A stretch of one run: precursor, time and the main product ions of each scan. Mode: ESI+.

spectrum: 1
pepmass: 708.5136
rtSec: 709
data:
  439.2037: 878
  495.2664: 6133
  496.2713: 1832
  497.2722: 475
  551.3293: 8364
  552.3327: 3059
  553.3346: 493
  607.3912: 10000
  608.3958: 4292
  609.4012: 861
  663.4554: 9497
  664.4570: 4187
  665.4620: 849

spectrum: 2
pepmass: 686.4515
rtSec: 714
data:
  261.1677: 230
  411.3481: 209
  417.2436: 328
  447.2956: 256
  452.2961: 283
  452.7827: 209
  475.2850: 341
  533.3386: 386
  539.3573: 267
  670.7772: 217
  671.1167: 632
  671.4468: 320
  683.4359: 383
  686.4484: 10000

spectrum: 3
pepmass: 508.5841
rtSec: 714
data:
  506.5695: 389
  508.5813: 10000

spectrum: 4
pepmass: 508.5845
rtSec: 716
data:
  506.5739: 366
  508.5829: 10000

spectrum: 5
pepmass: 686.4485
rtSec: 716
data:
  322.2049: 377
  380.2453: 365
  389.2521: 514
  411.3528: 435
  417.2436: 419
  433.3314: 410
  467.3065: 510
  475.2824: 580
  495.4492: 414
  510.3308: 385
  539.8561: 435
  649.4151: 385
  671.4480: 464
  686.4493: 10000

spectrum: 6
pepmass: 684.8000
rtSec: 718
data:
  380.2492: 1100
  409.2657: 1257
  411.3441: 873
  417.2601: 707
  452.2846: 778
  467.3084: 865
  467.4078: 1092
  481.3056: 716
  505.3235: 943
  615.4978: 10000
  616.5010: 2428
  617.4885: 742
  671.1225: 908
  679.4681: 1730

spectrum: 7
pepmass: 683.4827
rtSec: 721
data:
  366.1368: 593
  380.2493: 441
  447.2886: 402
  563.3751: 593
  615.4984: 10000
  616.5037: 3738
  617.5096: 872

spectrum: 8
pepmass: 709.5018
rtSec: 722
data:
  90.9789: 579
  365.1398: 482
  495.2632: 495
  607.3896: 518
  641.5112: 10000
  642.5138: 5400
  643.5233: 1395
  705.7953: 598

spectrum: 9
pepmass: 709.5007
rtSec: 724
data:
  607.3976: 440
  641.5131: 10000
  642.5131: 4436
  643.5196: 1299
  705.8038: 681
  706.1340: 675
  706.4797: 1103

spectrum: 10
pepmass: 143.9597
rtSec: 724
data:
  62.9317: 1696
  121.9671: 10000
  123.9629: 472
  131.9627: 1382

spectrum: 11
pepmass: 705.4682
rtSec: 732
data:
  365.1412: 1062
  481.3105: 1804
  533.3217: 1038
  649.4166: 1187
  679.4591: 879
  705.4648: 10000

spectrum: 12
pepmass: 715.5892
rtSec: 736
data:
  411.3492: 578
  433.3294: 941
  459.3431: 611
  577.5205: 699
  578.5182: 468
  599.4911: 891
  712.4325: 583
  715.5858: 10000

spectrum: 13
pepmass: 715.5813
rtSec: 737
data:
  433.3203: 1020
  434.3308: 540
  437.3679: 698
  459.3478: 1322
  577.5197: 645
  599.5124: 796
  619.4681: 526
  712.4398: 875
  713.4366: 645
  715.5863: 10000

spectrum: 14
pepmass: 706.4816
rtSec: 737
data:
  380.2465: 379
  394.2396: 379
  409.2661: 383
  438.2864: 557
  447.2959: 468
  467.3050: 356
  706.4819: 10000

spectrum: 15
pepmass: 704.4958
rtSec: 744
data:
  365.1365: 10000
  554.3818: 5957

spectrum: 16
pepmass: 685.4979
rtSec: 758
data:
  617.5117: 10000
  618.5162: 5239
  619.5155: 858

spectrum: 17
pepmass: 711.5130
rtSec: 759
data:
  643.5266: 10000
  644.5308: 5693
  645.5332: 1003

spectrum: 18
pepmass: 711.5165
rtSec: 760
data:
  643.4139: 412
  643.5268: 10000
  644.5334: 5200
  645.5386: 686

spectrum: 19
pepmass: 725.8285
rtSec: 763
data:
  351.2206: 438
  685.4302: 587
  723.4918: 677
  725.8311: 10000

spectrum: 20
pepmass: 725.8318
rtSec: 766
data:
  148.9945: 928
  380.2487: 595
  576.5061: 769
  597.4862: 1283
  598.4901: 696
  685.4357: 913
  723.4910: 1820
  725.8295: 10000

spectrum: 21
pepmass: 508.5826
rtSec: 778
data:
  270.3163: 237
  508.5833: 10000

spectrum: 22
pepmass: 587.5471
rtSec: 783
data:
  587.5497: 10000

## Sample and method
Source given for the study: food metagenome
MS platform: maXis
Material: food
Method: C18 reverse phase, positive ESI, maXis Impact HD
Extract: ethanol-water
Study: GFOP - Food - Plate1-26;28
